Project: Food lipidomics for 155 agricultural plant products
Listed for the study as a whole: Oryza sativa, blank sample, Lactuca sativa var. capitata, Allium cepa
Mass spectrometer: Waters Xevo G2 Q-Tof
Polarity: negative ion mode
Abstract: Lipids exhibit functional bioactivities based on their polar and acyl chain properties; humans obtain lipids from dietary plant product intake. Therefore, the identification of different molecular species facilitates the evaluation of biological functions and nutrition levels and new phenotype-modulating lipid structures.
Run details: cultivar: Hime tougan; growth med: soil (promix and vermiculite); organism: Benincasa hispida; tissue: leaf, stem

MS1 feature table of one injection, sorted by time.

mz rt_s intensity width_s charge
322.715 547 3.6e2 2 -
187.946 547 3.0e2 3 -
107.026 547 2.0e2 2 -
693.452 548 7.3e2 9 -
691.432 548 4.1e2 3 -
219.848 548 3.6e2 2 -
243.897 548 2.3e2 2 -
159.979 548 1.9e2 3 -
697.486 549 2.3e2 2 -
758.466 549 2.0e2 2 -
691.443 549 6.1e2 4 -
299.201 549 4.7e2 2 -
698.486 549 2.1e2 4 -
756.463 550 2.4e2 1 -
320.713 550 3.7e2 2 -
123.057 550 2.5e2 6 -
125.037 550 2.0e2 5 -
695.470 551 7.1e2 2 -
134.036 551 1.9e2 2 -
951.521 551 3.2e2 2 -
162.841 551 2.4e2 3 -
938.552 551 6.2e2 2 1
670.459 551 5.0e2 3 -
199.807 551 4.4e2 4 -
826.545 551 2.6e2 3 -
951.508 551 2.1e2 2 -
937.541 551 5.6e2 4 -
136.053 551 2.7e2 3 -
236.940 552 2.8e2 2 -
320.720 552 3.5e2 7 -
299.202 553 5.4e2 2 -
695.463 553 5.4e2 3 -
953.515 553 2.1e2 2 -
938.542 553 4.1e2 5 -
732.451 553 3.2e2 2 -
697.489 553 3.2e2 2 -
134.034 554 2.0e2 2 -
670.447 554 5.2e2 2 -
754.431 554 3.0e2 3 -
951.496 554 2.9e2 2 -
110.043 554 2.7e2 3 -
778.417 555 2.2e2 2 -
159.975 555 2.3e2 3 -
696.476 555 2.0e2 2 -
101.936 555 2.0e2 3 -
299.206 555 7.1e2 3 -
672.473 556 4.5e2 6 -
322.710 556 2.1e2 2 -
734.454 556 1.9e2 4 -
288.757 556 1.9e2 3 -
146.968 556 4.4e2 2 -
137.036 556 2.8e2 2 -
756.444 556 4.2e2 5 -
939.533 556 3.3e2 5 -
121.041 556 2.9e2 2 -
106.041 556 2.5e2 3 -
829.716 556 2.6e2 4 -
144.922 556 2.0e2 2 -
142.884 557 2.6e2 4 -
127.051 557 2.5e2 2 -
180.843 557 6.9e2 2 -
691.434 557 4.1e2 1 -
694.455 557 4.0e2 5 -
148.052 557 2.6e2 6 -
953.552 557 2.6e2 2 -
255.824 557 2.0e2 2 -
697.488 557 2.7e2 2 -
146.963 558 3.5e2 3 -
221.847 558 2.6e2 2 -
673.486 558 2.1e2 1 -
695.472 558 6.4e2 4 -
123.055 558 2.2e2 2 -
951.520 558 2.6e2 4 -
672.466 558 2.5e2 2 -
125.039 559 2.9e2 2 -
221.836 559 2.0e2 2 -
219.850 559 3.8e2 4 -
322.716 559 2.4e2 2 -
157.931 559 2.2e2 3 -
106.039 559 2.0e2 4 -
485.286 559 2.2e2 4 -
670.455 560 5.3e2 3 -
693.452 560 4.9e2 1 -
195.811 560 6.9e2 10 -
790.772 560 4.8e2 5 1
691.439 560 4.8e2 2 -
134.035 560 4.1e2 1 -
139.007 560 2.0e2 3 -
130.039 561 2.1e2 2 -
299.201 561 6.8e2 9 -
322.726 561 2.8e2 1 -
802.558 561 2.7e2 2 -
789.777 561 7.6e2 2 -
137.008 561 2.8e2 1 -
255.816 562 3.4e2 2 -
320.717 562 3.0e2 1 -
159.975 562 2.7e2 3 -
695.469 562 7.0e2 7 -
187.942 562 3.6e2 2 -
953.536 562 1.9e2 1 -
